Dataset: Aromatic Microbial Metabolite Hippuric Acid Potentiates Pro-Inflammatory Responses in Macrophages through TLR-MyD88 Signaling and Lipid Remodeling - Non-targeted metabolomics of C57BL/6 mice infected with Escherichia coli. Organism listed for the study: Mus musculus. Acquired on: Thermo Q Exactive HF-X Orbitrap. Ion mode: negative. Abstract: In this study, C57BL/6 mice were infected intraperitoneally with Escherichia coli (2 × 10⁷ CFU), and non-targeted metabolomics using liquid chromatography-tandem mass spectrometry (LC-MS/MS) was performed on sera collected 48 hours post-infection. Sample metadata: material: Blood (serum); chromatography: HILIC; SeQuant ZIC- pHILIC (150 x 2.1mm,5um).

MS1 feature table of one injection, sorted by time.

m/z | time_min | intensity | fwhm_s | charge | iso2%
78.9591 | 17.02 | 1.2e6 | 6 | - | -
318.8816 | 17.02 | 9.2e4 | 24 | - | -
395.8728 | 17.06 | 1.3e5 | 15 | - | -
116.9285 | 17.08 | 2.0e6 | 11 | - | -
174.9611 | 17.08 | 5.6e5 | 79 | - | -
746.8153 | 17.08 | 2.4e5 | 70 | - | -
93.0346 | 17.10 | 5.4e6 | 9 | - | -
115.0765 | 17.10 | 5.2e6 | 6 | - | -
121.0295 | 17.10 | 4.7e6 | 6 | - | -
344.3196 | 17.10 | 9.4e4 | 16 | - | -
138.0197 | 17.12 | 5.7e6 | 20 | - | -
143.1077 | 17.12 | 5.0e6 | 18 | - | -
87.0452 | 17.12 | 4.0e6 | 9 | - | -
129.0921 | 17.12 | 2.8e6 | 8 | - | -
372.9028 | 17.12 | 2.8e6 | 135 | - | -
86.9747 | 17.12 | 2.1e6 | 11 | - | -
270.8692 | 17.12 | 9.2e4 | 27 | - | -
307.8908 | 17.14 | 1.3e5 | 29 | - | -
115.0765 | 17.16 | 4.9e6 | 6 | - | -
121.0295 | 17.16 | 4.7e6 | 8 | - | -
174.9522 | 17.16 | 6.0e5 | 34 | - | -
174.9378 | 17.16 | 1.8e5 | 53 | - | -
138.0196 | 17.17 | 5.7e6 | 15 | - | -
219.1755 | 17.17 | 4.4e6 | 15 | - | -
93.0013 | 17.17 | 1.2e6 | 14 | - | -
78.9591 | 17.17 | 1.2e6 | 12 | - | -
166.9937 | 17.17 | 8.1e5 | 90 | - | -
572.8129 | 17.17 | 2.4e5 | 118 | - | -
171.1392 | 17.19 | 2.0e6 | 11 | - | -
115.0400 | 17.19 | 9.0e5 | 110 | - | -
394.8731 | 17.19 | 2.0e5 | 138 | - | -
670.8057 | 17.19 | 9.9e4 | 35 | - | -
116.9285 | 17.21 | 2.1e6 | 15 | - | -
156.9502 | 17.21 | 1.2e5 | 23 | - | -
93.0346 | 17.25 | 5.4e6 | 18 | - | -
196.9387 | 17.25 | 4.1e6 | 5 | - | -
87.0452 | 17.27 | 3.9e6 | 19 | - | -
594.8074 | 17.27 | 1.3e5 | 72 | - | -
594.7950 | 17.27 | 1.3e5 | 42 | - | -
80.9747 | 17.27 | 1.2e5 | 55 | - | -
735.8230 | 17.27 | 1.0e5 | 45 | - | -
143.1077 | 17.29 | 4.9e6 | 18 | - | -
121.0295 | 17.29 | 4.6e6 | 10 | - | -
73.0295 | 17.29 | 3.0e6 | 44 | - | -
129.0921 | 17.29 | 2.6e6 | 8 | - | -
334.8490 | 17.29 | 5.4e5 | 131 | - | -
350.9079 | 17.29 | 9.7e4 | 16 | - | -
94.9806 | 17.31 | 5.6e6 | 25 | - | -
93.0013 | 17.31 | 1.1e6 | 6 | - | -
276.8860 | 17.31 | 2.3e5 | 128 | - | -
256.9180 | 17.31 | 1.9e5 | 145 | - | -
78.9591 | 17.34 | 1.2e6 | 16 | - | -
129.0922 | 17.36 | 2.4e6 | 5 | - | -
659.8137 | 17.36 | 1.0e5 | 26 | - | -
156.9508 | 17.38 | 1.3e5 | 7 | - | -
115.0765 | 17.40 | 4.8e6 | 9 | - | -
84.0091 | 17.40 | 2.2e6 | 7 | - | -
272.8878 | 17.40 | 6.4e5 | 129 | - | -
103.9989 | 17.40 | 1.9e5 | 135 | - | -
93.0346 | 17.42 | 4.9e6 | 7 | - | -
138.0197 | 17.46 | 5.5e6 | 6 | - | -
129.0921 | 17.46 | 2.5e6 | 8 | - | -
121.0295 | 17.48 | 4.4e6 | 5 | - | -
84.0091 | 17.48 | 2.3e6 | 6 | - | -
194.9059 | 17.48 | 2.0e6 | 36 | - | -
272.9337 | 17.48 | 1.4e5 | 117 | - | -
174.9749 | 17.51 | 1.7e5 | 11 | - | -
335.8490 | 17.51 | 9.8e4 | 66 | - | -
157.1234 | 17.53 | 5.8e6 | 5 | - | -
115.0764 | 17.53 | 5.0e6 | 10 | - | -
175.9600 | 17.53 | 8.1e5 | 154 | - | -
350.9328 | 17.53 | 1.1e5 | 14 | - | -
143.1077 | 17.55 | 4.9e6 | 5 | - | -
121.0295 | 17.55 | 4.4e6 | 6 | - | -
129.0921 | 17.55 | 2.6e6 | 5 | - | -
84.0091 | 17.55 | 2.2e6 | 5 | - | -
548.8674 | 17.55 | 1.6e6 | 131 | - | -
94.9930 | 17.55 | 6.1e5 | 14 | - | -
560.8401 | 17.55 | 1.2e5 | 57 | - | -
770.7600 | 17.57 | 9.6e4 | 11 | - | -
93.0013 | 17.59 | 1.2e6 | 14 | - | -
94.9806 | 17.63 | 5.4e6 | 10 | - | -
143.1077 | 17.63 | 5.2e6 | 23 | - | -
84.0091 | 17.63 | 2.1e6 | 6 | - | -
171.1392 | 17.63 | 2.1e6 | 11 | - | -
428.8225 | 17.63 | 1.3e5 | 112 | - | -
394.8375 | 17.63 | 1.0e5 | 110 | - | -
93.0346 | 17.65 | 5.5e6 | 17 | - | -
219.1756 | 17.65 | 4.3e6 | 19 | - | -
129.0921 | 17.65 | 2.6e6 | 15 | - | -
637.8322 | 17.65 | 1.3e5 | 23 | - | -
747.7972 | 17.65 | 9.8e4 | 58 | - | -
116.9285 | 17.67 | 2.0e6 | 11 | - | -
570.8363 | 17.67 | 1.2e5 | 60 | - | -
725.8154 | 17.67 | 9.0e4 | 17 | - | -
121.0295 | 17.68 | 4.7e6 | 8 | - | -
174.9752 | 17.68 | 1.7e5 | 9 | - | -
115.0765 | 17.70 | 4.8e6 | 8 | - | -
78.9591 | 17.70 | 1.2e6 | 11 | - | -
89.0244 | 17.70 | 1.1e6 | 34 | - | -
